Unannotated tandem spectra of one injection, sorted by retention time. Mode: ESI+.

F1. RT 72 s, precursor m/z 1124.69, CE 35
Peak m/z  RA
1106.65  25
1105.66  11
1096.64  4
1067.54  2
1066.59  100
1065.62  55
1038.66  3
995.71  6
994.68  6
864.49  2

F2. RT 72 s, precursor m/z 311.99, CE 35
Peak m/z  RA
283.89  100
269.91  56
248.99  4
248.01  28
247.04  10
246.01  53
211.09  5
205.97  8
204.05  17
177.09  4

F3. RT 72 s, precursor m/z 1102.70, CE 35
Peak m/z  RA
1084.61  40
1044.41  24
892.37  13
666.35  100
665.25  84
648.36  24
647.25  21
608.20  10
486.23  18
485.32  16

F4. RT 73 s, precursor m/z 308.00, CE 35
Peak m/z  RA
279.98  100
266.00  56
245.13  11
244.04  88
237.92  2
209.18  8
208.10  7
202.05  27
180.05  3
175.04  8

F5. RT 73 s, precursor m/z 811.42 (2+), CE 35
Peak m/z  RA
1165.54  12
1164.58  13
793.39  10
788.15  16
737.55  15
736.66  100
722.66  12
680.96  9
680.12  43
666.53  8

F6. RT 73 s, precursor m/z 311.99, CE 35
Peak m/z  RA
284.04  100
283.22  23
269.82  57
248.00  34
246.98  16
245.99  65
210.06  5
206.03  12
203.98  20
177.12  6

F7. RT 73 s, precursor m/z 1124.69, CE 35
Peak m/z  RA
1106.66  24
1105.66  11
1096.70  4
1067.69  3
1066.61  100
1065.62  49
1038.62  4
995.56  6
994.57  5
864.60  2

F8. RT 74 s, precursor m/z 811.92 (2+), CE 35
Peak m/z  RA
1165.58  18
1164.51  9
1066.46  9
788.60  26
737.52  63
736.78  100
723.00  16
680.95  33
680.19  41
666.26  12

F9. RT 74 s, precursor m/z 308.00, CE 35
Peak m/z  RA
279.96  100
265.99  53
245.10  11
244.02  86
237.99  3
209.10  9
208.11  6
202.08  31
180.19  4
175.08  10

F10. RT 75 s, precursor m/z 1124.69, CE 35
Peak m/z  RA
1106.60  25
1105.64  15
1096.66  4
1066.63  100
1065.66  57
1062.71  2
1038.62  3
1037.64  2
995.55  7
994.56  6

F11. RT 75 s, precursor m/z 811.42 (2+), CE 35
Peak m/z  RA
1165.56  17
1164.58  20
793.65  13
788.13  29
736.99  100
736.33  67
722.66  18
680.55  48
679.79  34
666.54  12

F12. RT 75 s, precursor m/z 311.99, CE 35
Peak m/z  RA
284.04  100
283.23  16
269.95  51
248.10  32
247.05  18
245.96  60
211.10  7
210.09  6
206.06  11
204.11  14

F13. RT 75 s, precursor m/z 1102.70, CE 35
Peak m/z  RA
1084.59  28
1083.59  18
1044.46  12
1043.35  12
666.36  44
665.23  100
648.29  15
647.26  32
486.25  11
485.31  21

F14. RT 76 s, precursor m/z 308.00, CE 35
Peak m/z  RA
280.01  100
265.91  54
245.03  12
244.01  87
238.04  3
209.20  7
208.09  7
201.99  28
180.06  3
175.09  9

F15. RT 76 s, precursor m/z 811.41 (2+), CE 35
Peak m/z  RA
1165.55  12
1164.58  12
788.12  14
737.52  16
736.64  100
723.11  8
680.97  9
680.07  51
666.46  10
665.83  7

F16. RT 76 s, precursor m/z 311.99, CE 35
Peak m/z  RA
283.97  100
269.92  55
248.05  29
247.16  12
246.02  57
211.14  5
210.13  5
206.07  9
204.07  15
177.13  5

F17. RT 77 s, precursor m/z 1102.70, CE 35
Peak m/z  RA
1084.63  45
1044.41  28
893.35  11
666.25  99
665.23  100
648.42  27
647.31  18
608.37  13
486.21  19
485.23  20

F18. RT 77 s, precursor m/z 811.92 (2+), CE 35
Peak m/z  RA
1165.51  13
1164.51  6
802.22  7
788.58  17
737.89  7
736.95  100
723.04  10
680.94  18
680.19  33
666.21  10

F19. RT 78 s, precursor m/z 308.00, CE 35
Peak m/z  RA
280.03  100
265.88  51
245.01  12
244.00  88
223.05  3
216.03  2
209.21  9
208.13  9
202.04  28
175.01  8

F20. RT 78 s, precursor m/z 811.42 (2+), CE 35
Peak m/z  RA
1165.55  15
1164.53  19
1065.39  8
788.12  20
736.98  100
736.33  64
722.69  18
680.50  51
679.74  29
666.11  14

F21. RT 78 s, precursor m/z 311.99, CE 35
Peak m/z  RA
284.04  100
283.21  18
269.95  52
248.03  31
247.05  17
246.08  60
211.14  8
210.15  7
206.05  9
204.02  21

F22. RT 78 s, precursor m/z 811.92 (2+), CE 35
Peak m/z  RA
1222.57  12
1165.60  22
793.67  11
789.05  19
788.36  15
737.52  61
736.80  100
681.01  32
680.20  48
666.50  20

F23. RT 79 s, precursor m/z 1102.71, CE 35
Peak m/z  RA
1084.78  34
1084.18  16
1044.35  31
892.32  10
666.28  100
665.27  73
648.37  27
647.34  24
486.31  14
485.32  16

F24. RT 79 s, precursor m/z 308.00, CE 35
Peak m/z  RA
280.02  100
265.92  57
245.13  11
244.03  90
238.03  2
209.19  10
208.10  7
202.07  27
180.06  4
175.11  8

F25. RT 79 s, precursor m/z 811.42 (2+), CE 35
Peak m/z  RA
1165.56  19
1164.50  13
793.67  13
788.30  18
737.42  37
736.66  100
722.71  10
680.43  50
679.82  19
666.19  15

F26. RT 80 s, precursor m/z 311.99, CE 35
Peak m/z  RA
284.05  100
283.18  16
269.90  55
248.06  31
247.09  15
246.07  59
211.09  6
206.09  9
204.02  22
177.03  6

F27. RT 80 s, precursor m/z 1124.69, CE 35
Peak m/z  RA
1106.62  28
1105.65  18
1096.69  4
1095.65  3
1066.64  100
1065.70  80
1038.64  4
1037.61  2
995.63  7
994.61  6

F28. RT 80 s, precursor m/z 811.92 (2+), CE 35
Peak m/z  RA
1165.56  19
1164.53  8
793.67  10
788.57  23
737.58  34
736.85  100
722.83  8
681.02  20
680.27  46
666.32  13

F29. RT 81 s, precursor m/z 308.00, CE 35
Peak m/z  RA
279.98  100
265.97  54
245.18  11
244.05  88
238.06  3
209.18  9
208.15  7
202.04  29
180.17  3
175.09  9

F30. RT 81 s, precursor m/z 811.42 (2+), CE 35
Peak m/z  RA
1165.53  14
1164.58  17
793.97  10
788.19  24
737.00  100
736.29  48
723.07  19
681.01  12
680.15  61
666.14  16

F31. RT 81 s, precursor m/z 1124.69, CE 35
Peak m/z  RA
1106.67  25
1105.68  20
1096.69  4
1095.60  3
1066.61  100
1065.63  85
1038.67  3
1037.65  3
995.64  7
994.58  7

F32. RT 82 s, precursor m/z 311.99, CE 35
Peak m/z  RA
284.02  100
283.27  14
269.86  55
248.06  31
247.10  13
246.03  62
211.12  6
206.05  10
203.96  18
177.10  5

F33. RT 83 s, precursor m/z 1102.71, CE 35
Peak m/z  RA
1084.55  44
1083.59  12
1044.45  24
892.37  14
666.35  92
665.29  100
648.29  24
647.27  28
486.26  19
485.31  20

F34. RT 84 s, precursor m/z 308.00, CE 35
Peak m/z  RA
280.09  100
265.91  48
245.07  12
244.04  80
238.01  3
209.16  8
208.13  7
202.07  25
180.08  4
175.08  9

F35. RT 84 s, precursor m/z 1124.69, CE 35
Peak m/z  RA
1106.62  25
1105.63  17
1096.66  3
1095.66  3
1066.65  100
1065.67  79
1038.68  4
995.69  7
994.58  7
863.51  3

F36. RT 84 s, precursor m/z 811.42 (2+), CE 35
Peak m/z  RA
1221.58  6
1165.53  12
1164.56  14
788.12  14
737.51  13
736.60  100
722.60  11
680.48  26
679.78  25
666.06  13

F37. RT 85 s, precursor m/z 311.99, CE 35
Peak m/z  RA
284.04  100
283.26  12
269.97  50
248.09  30
247.12  12
245.98  59
211.13  6
210.07  6
206.09  9
203.93  20

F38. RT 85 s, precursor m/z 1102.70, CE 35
Peak m/z  RA
1084.61  40
1044.42  27
892.47  12
666.29  100
665.24  85
648.25  32
647.34  28
608.32  11
486.32  18
485.28  19

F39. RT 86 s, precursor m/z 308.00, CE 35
Peak m/z  RA
280.01  100
265.91  56
245.15  14
244.05  97
238.08  3
209.19  11
208.09  8
202.06  30
180.10  3
175.00  9

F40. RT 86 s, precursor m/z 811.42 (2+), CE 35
Peak m/z  RA
1222.55  9
1165.52  15
1164.49  11
788.27  16
737.56  28
736.67  100
723.14  12
680.92  11
680.18  55
666.12  13

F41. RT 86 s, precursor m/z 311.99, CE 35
Peak m/z  RA
284.04  100
283.10  13
269.91  59
248.07  34
247.08  17
246.05  62
211.16  6
210.14  6
206.00  10
203.94  24

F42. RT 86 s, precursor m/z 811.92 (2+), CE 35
Peak m/z  RA
1165.74  20
794.14  21
789.01  31
737.97  28
737.33  100
736.65  40
723.42  19
680.81  43
679.94  24
666.64  21

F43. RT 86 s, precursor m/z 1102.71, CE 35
Peak m/z  RA
1084.53  38
1083.50  12
1044.40  22
892.44  15
666.29  78
665.24  100
648.33  22
647.26  24
486.27  21
485.39  23

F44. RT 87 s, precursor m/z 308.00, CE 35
Peak m/z  RA
280.01  100
266.05  47
245.17  10
244.04  87
237.98  3
222.97  3
209.06  8
208.04  6
202.08  29
175.02  8

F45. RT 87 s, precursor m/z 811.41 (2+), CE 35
Peak m/z  RA
1165.56  12
1164.57  17
793.22  10
788.08  19
737.45  22
736.58  100
723.02  10
680.97  9
680.07  52
666.09  13

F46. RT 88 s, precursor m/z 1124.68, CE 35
Peak m/z  RA
1106.66  22
1105.70  24
1096.65  4
1095.65  4
1066.64  88
1065.67  100
1038.71  3
1037.65  4
995.61  7
994.58  7

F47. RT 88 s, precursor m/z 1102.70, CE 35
Peak m/z  RA
1084.55  28
1083.61  21
1044.37  16
1043.38  13
666.26  44
665.26  100
648.27  14
647.27  32
486.25  15
485.28  22

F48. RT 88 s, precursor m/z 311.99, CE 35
Peak m/z  RA
284.08  100
283.25  13
269.95  55
248.08  31
247.07  14
246.07  59
211.17  7
210.05  6
206.06  9
204.04  17

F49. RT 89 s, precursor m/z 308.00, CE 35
Peak m/z  RA
279.96  100
266.01  53
245.08  14
244.06  85
238.02  2
209.06  8
208.06  6
202.03  28
180.21  3
175.09  8

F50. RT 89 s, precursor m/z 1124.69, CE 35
Peak m/z  RA
1106.60  25
1105.67  20
1096.65  3
1095.69  3
1066.61  100
1065.64  84
1038.70  3
1037.67  3
995.65  7
994.61  6

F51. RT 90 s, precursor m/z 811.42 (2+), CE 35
Peak m/z  RA
1222.46  8
1165.56  14
1164.65  12
788.48  18
737.51  34
736.72  100
722.80  11
680.92  12
680.22  51
666.40  17

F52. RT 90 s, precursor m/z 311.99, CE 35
Peak m/z  RA
283.98  100
283.00  12
269.95  49
269.16  6
248.06  29
247.09  13
246.08  54
211.15  7
206.04  10
204.01  19

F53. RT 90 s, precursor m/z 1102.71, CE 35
Peak m/z  RA
1084.57  34
1083.52  18
1044.46  16
892.46  12
666.25  60
665.24  100
648.45  17
647.27  36
486.26  22
485.24  22

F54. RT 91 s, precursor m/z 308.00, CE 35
Peak m/z  RA
279.98  100
265.93  51
245.14  11
244.04  86
238.09  2
209.19  9
208.11  9
202.08  25
180.13  4
174.97  10

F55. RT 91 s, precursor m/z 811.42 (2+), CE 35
Peak m/z  RA
1165.61  15
1164.55  10
793.75  9
788.47  23
737.58  25
736.74  100
722.70  10
681.02  21
680.21  48
666.09  11

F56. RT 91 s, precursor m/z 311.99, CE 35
Peak m/z  RA
284.04  100
283.18  18
269.84  51
248.05  29
247.06  17
245.96  65
211.13  6
206.08  8
203.92  23
177.02  6

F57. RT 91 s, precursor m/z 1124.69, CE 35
Peak m/z  RA
1106.65  24
1105.63  23
1096.61  4
1095.63  3
1066.61  100
1065.63  90
1038.64  4
1037.67  3
995.65  6
994.62  7

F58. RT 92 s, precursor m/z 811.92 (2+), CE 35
Peak m/z  RA
1166.52  14
1165.58  23
793.80  14
788.65  35
737.45  93
736.75  100
722.93  14
680.86  38
680.23  56
666.28  21

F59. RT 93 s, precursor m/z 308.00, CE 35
Peak m/z  RA
280.10  100
265.90  45
245.05  11
244.01  90
216.14  3
209.02  8
208.12  7
201.98  23
180.09  3
174.99  8

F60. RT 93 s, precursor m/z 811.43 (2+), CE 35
Peak m/z  RA
1165.53  11
1164.55  14
793.29  8
788.54  14
737.45  19
736.61  100
722.68  10
680.99  9
680.09  45
666.09  10

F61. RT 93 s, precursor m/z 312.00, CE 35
Peak m/z  RA
284.00  100
283.18  13
269.95  50
248.06  32
247.13  16
246.03  59
211.16  8
206.04  13
203.99  20
176.93  6

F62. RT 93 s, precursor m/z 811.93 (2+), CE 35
Peak m/z  RA
1166.52  12
1165.53  10
789.37  8
788.71  16
737.96  14
737.10  100
723.52  9
680.96  28
680.14  27
667.02  8

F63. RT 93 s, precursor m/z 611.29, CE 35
Peak m/z  RA
578.31  24
450.27  30
449.23  100
448.24  44
437.21  13
399.32  27
398.23  96
397.23  42
366.22  12
195.08  14

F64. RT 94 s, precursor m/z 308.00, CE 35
Peak m/z  RA
280.02  100
266.02  56
245.05  14
244.07  95
223.08  4
209.08  10
208.07  6
202.09  29
180.20  3
175.06  8

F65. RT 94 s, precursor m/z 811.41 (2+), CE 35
Peak m/z  RA
1165.55  14
1164.52  9
793.75  11
788.57  19
737.45  24
736.70  100
722.99  16
680.99  14
680.18  45
666.22  11

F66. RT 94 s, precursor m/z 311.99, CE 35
Peak m/z  RA
283.92  100
269.93  50
248.05  28
247.14  11
246.04  58
211.18  4
210.09  5
205.97  8
204.09  18
177.08  6

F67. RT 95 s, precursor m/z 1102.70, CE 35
Peak m/z  RA
1084.63  40
1083.98  13
1044.55  34
892.40  15
666.29  100
665.35  93
648.26  30
647.22  24
486.23  26
485.27  22

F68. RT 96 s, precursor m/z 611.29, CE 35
Peak m/z  RA
578.31  25
450.21  21
449.25  92
448.23  38
437.22  11
399.32  20
398.26  100
397.24  39
366.29  12
195.12  12

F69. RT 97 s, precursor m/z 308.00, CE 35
Peak m/z  RA
279.97  100
265.94  53
245.04  11
244.01  89
238.00  2
209.18  9
208.17  7
202.06  25
180.08  3
175.10  9

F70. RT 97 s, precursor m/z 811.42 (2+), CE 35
Peak m/z  RA
1222.62  9
1165.54  15
1164.50  14
788.17  21
737.49  26
736.67  100
722.75  14
680.96  14
680.15  50
666.10  12

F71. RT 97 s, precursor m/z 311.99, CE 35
Peak m/z  RA
284.02  100
283.09  10
269.93  53
248.05  27
247.09  15
246.06  56
211.17  6
205.94  8
203.99  18
177.00  6

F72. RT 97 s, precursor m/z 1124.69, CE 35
Peak m/z  RA
1106.67  25
1105.66  21
1096.60  3
1095.65  3
1066.62  100
1065.71  94
1038.71  3
1037.67  3
995.71  7
994.58  6

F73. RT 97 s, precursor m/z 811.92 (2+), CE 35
Peak m/z  RA
1166.54  9
1165.59  15
802.17  7
788.58  20
737.95  12
737.02  100
723.12  9
681.01  17
680.28  33
666.52  11

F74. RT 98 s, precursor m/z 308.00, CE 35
Peak m/z  RA
280.08  100
265.97  54
245.07  14
244.02  87
238.08  3
209.19  8
208.13  5
202.04  23
180.10  4
174.92  9

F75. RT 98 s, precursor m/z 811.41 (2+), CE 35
Peak m/z  RA
1165.52  14
1164.51  13
801.70  7
788.55  17
737.47  24
736.63  100
723.14  10
681.01  10
680.12  50
666.17  14

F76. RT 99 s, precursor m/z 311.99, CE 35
Peak m/z  RA
284.04  100
283.21  17
270.04  50
248.09  30
247.11  16
246.07  59
211.15  6
206.08  8
204.04  21
177.05  7

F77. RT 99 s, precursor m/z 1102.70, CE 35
Peak m/z  RA
1084.65  29
1083.65  19
1044.47  18
892.48  12
666.36  59
665.24  100
648.34  19
647.25  29
486.25  17
485.29  23

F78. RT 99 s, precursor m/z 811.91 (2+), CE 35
Peak m/z  RA
1166.54  13
1165.76  10
794.22  9
789.11  23
737.91  25
737.16  100
723.24  15
681.02  35
680.21  22
666.95  10

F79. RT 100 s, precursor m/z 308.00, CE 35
Peak m/z  RA
280.02  100
265.99  50
245.01  10
244.02  87
238.00  3
209.11  9
208.09  8
202.03  28
180.15  3
175.05  8

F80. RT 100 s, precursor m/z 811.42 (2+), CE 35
Peak m/z  RA
1165.54  10
1164.51  16
788.53  14
787.84  10
737.43  17
736.60  100
722.58  12
680.87  8
680.05  49
666.04  11

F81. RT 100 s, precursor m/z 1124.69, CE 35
Peak m/z  RA
1106.62  25
1105.65  20
1096.70  3
1095.56  3
1066.62  100
1065.62  92
1038.67  4
1037.67  3
995.67  7
994.62  9

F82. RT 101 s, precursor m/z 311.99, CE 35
Peak m/z  RA
284.02  100
283.20  18
269.99  47
248.08  31
247.12  14
246.02  59
210.14  6
206.08  8
203.94  21
177.03  6

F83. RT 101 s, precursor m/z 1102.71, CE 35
Peak m/z  RA
1084.67  21
1083.60  21
1043.40  11
892.33  11
666.28  38
665.29  100
648.29  14
647.27  26
486.28  14
485.30  19

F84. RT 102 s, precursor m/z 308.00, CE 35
Peak m/z  RA
280.11  100
265.90  57
245.05  12
244.00  90
223.07  3
209.11  9
208.09  6
202.06  29
180.17  4
175.10  10

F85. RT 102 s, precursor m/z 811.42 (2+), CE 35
Peak m/z  RA
1165.57  10
1164.55  15
788.06  17
737.45  16
736.58  100
723.13  7
722.50  7
680.97  8
680.08  45
666.12  10

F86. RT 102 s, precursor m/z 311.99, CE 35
Peak m/z  RA
283.98  100
282.99  14
269.97  49
269.18  8
248.09  31
247.12  16
246.06  61
206.06  10
204.00  19
176.95  7

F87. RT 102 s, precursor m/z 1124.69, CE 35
Peak m/z  RA
1106.67  25
1105.79  6
1096.59  3
1067.55  2
1066.63  100
1065.66  28
1038.67  4
995.59  8
994.51  2
864.55  2

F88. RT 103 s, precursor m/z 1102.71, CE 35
Peak m/z  RA
1084.55  47
1083.58  12
1044.34  32
892.57  11
666.34  97
665.20  100
648.28  33
647.26  28
486.33  21
485.29  25

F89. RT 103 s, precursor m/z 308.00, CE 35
Peak m/z  RA
280.04  100
266.00  55
245.11  12
244.07  94
238.10  4
209.12  9
208.09  6
202.06  27
180.07  4
174.99  9

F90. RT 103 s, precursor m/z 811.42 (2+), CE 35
Peak m/z  RA
1165.51  16
1164.57  11
788.23  18
737.02  100
736.33  30
727.95  7
722.80  12
680.56  37
679.94  29
666.51  12

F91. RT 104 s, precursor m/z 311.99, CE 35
Peak m/z  RA
283.98  100
283.03  13
270.03  54
248.08  30
247.11  18
246.10  57
211.03  6
206.11  8
204.00  18
177.02  6

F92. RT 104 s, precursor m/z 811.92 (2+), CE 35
Peak m/z  RA
1166.56  9
1165.52  21
793.73  10
788.59  26
737.51  51
736.81  100
722.83  13
681.07  23
680.26  51
666.27  14

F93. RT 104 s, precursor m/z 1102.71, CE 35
Peak m/z  RA
1084.62  36
1083.54  11
1044.44  20
1043.42  11
666.25  68
665.22  100
648.37  21
647.28  23
486.30  15
485.30  20

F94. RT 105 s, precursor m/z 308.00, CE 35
Peak m/z  RA
280.10  100
265.93  51
245.08  13
244.01  87
237.99  4
209.06  8
208.09  6
202.06  30
180.12  4
175.14  7

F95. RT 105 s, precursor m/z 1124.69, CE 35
Peak m/z  RA
1106.63  17
1105.63  21
1096.68  3
1095.63  3
1066.60  70
1065.71  100
1038.70  3
1037.70  3
995.71  6
994.63  8

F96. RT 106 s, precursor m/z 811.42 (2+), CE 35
Peak m/z  RA
1165.58  15
1164.55  22
793.43  15
788.29  31
737.00  100
736.32  69
723.02  13
680.97  12
680.15  71
665.81  11

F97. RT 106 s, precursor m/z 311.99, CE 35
Peak m/z  RA
284.02  100
283.23  20
269.95  54
248.05  30
247.10  18
246.03  66
211.17  8
206.05  8
204.02  20
176.99  7

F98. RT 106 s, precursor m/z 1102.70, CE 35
Peak m/z  RA
1084.71  34
1044.34  32
892.37  11
666.36  100
665.25  72
648.26  29
647.25  20
608.28  12
486.21  19
485.31  20

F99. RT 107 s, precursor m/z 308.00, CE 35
Peak m/z  RA
279.99  100
265.91  55
245.06  11
244.03  88
216.06  3
209.16  8
208.15  8
202.07  27
180.17  3
175.01  10

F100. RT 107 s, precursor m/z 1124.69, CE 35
Peak m/z  RA
1106.62  25
1105.72  9
1096.66  2
1067.58  2
1066.64  100
1065.65  31
1038.71  6
995.56  7
994.52  2
949.62  2

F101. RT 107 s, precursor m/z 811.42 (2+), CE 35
Peak m/z  RA
1165.52  13
1164.53  12
793.48  8
788.17  16
737.56  20
736.61  100
722.68  12
681.01  12
680.14  49
666.05  15

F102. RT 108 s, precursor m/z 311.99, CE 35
Peak m/z  RA
283.98  100
269.93  52
248.03  30
247.05  13
246.00  60
211.16  6
210.22  4
205.93  8
203.98  17
177.03  6

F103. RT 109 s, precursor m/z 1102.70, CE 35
Peak m/z  RA
1084.63  34
1083.58  17
1044.39  20
892.26  12
666.26  66
665.31  100
648.28  20
647.24  26
486.26  19
485.32  20

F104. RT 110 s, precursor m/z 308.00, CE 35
Peak m/z  RA
279.98  100
265.91  55
245.09  13
244.03  88
238.01  4
209.18  9
208.10  9
201.95  28
180.04  4
175.08  9

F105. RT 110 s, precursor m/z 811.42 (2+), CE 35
Peak m/z  RA
1165.56  14
1164.49  13
793.23  7
788.18  17
737.50  24
736.64  100
722.69  13
680.93  14
680.08  51
666.09  14

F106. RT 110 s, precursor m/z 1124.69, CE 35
Peak m/z  RA
1106.62  25
1105.65  21
1096.73  4
1095.61  4
1066.62  100
1065.71  99
1038.70  4
1037.73  3
995.61  8
994.60  7

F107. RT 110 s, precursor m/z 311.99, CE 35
Peak m/z  RA
283.92  100
269.90  54
249.08  5
248.06  29
247.07  11
246.04  48
211.21  5
205.98  10
204.05  17
177.05  5

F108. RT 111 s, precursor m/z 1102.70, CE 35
Peak m/z  RA
1084.58  36
1083.59  17
1044.45  17
892.51  7
666.30  67
665.25  100
648.39  20
647.32  29
486.26  19
485.30  18

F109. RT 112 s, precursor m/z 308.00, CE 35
Peak m/z  RA
280.05  100
265.91  53
245.14  13
244.06  93
223.06  3
209.10  9
208.15  8
201.98  30
180.07  4
175.06  8

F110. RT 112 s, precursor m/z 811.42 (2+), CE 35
Peak m/z  RA
1165.56  14
1164.49  10
1066.49  7
788.56  16
737.39  19
736.67  100
722.79  10
680.52  44
679.81  14
666.13  13

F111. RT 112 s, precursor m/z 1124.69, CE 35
Peak m/z  RA
1106.60  25
1105.61  22
1096.64  3
1095.67  4
1066.64  100
1065.66  93
1038.66  4
1037.64  3
995.61  6
994.57  7

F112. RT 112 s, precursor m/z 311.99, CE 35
Peak m/z  RA
284.00  100
283.07  14
269.93  57
248.03  33
247.10  20
246.07  60
211.12  5
206.03  8
204.01  17
177.03  6

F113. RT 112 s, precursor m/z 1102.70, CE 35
Peak m/z  RA
1084.49  43
1044.37  22
893.27  11
892.12  16
666.29  100
665.35  69
648.27  22
647.30  21
607.27  12
486.26  19

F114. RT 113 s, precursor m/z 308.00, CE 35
Peak m/z  RA
280.01  100
265.97  52
245.03  14
244.00  84
238.05  3
209.15  9
208.18  7
201.99  28
180.16  3
175.04  8

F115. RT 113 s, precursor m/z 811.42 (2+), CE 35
Peak m/z  RA
1165.56  11
1164.51  17
1065.50  7
788.15  18
737.45  18
736.60  100
723.06  8
680.99  8
680.10  50
666.53  9

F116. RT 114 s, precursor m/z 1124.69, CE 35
Peak m/z  RA
1106.63  28
1105.65  19
1096.73  4
1095.63  3
1066.63  100
1065.67  84
1038.64  5
1037.69  3
995.59  7
994.53  5

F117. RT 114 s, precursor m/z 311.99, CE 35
Peak m/z  RA
283.99  100
283.12  9
269.91  53
248.03  27
247.10  12
246.10  46
211.17  6
210.06  6
205.98  11
203.99  17

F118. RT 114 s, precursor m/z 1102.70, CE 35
Peak m/z  RA
1084.70  34
1044.28  29
893.32  9
892.41  14
666.29  100
665.22  75
648.35  30
647.26  21
486.30  13
485.24  23

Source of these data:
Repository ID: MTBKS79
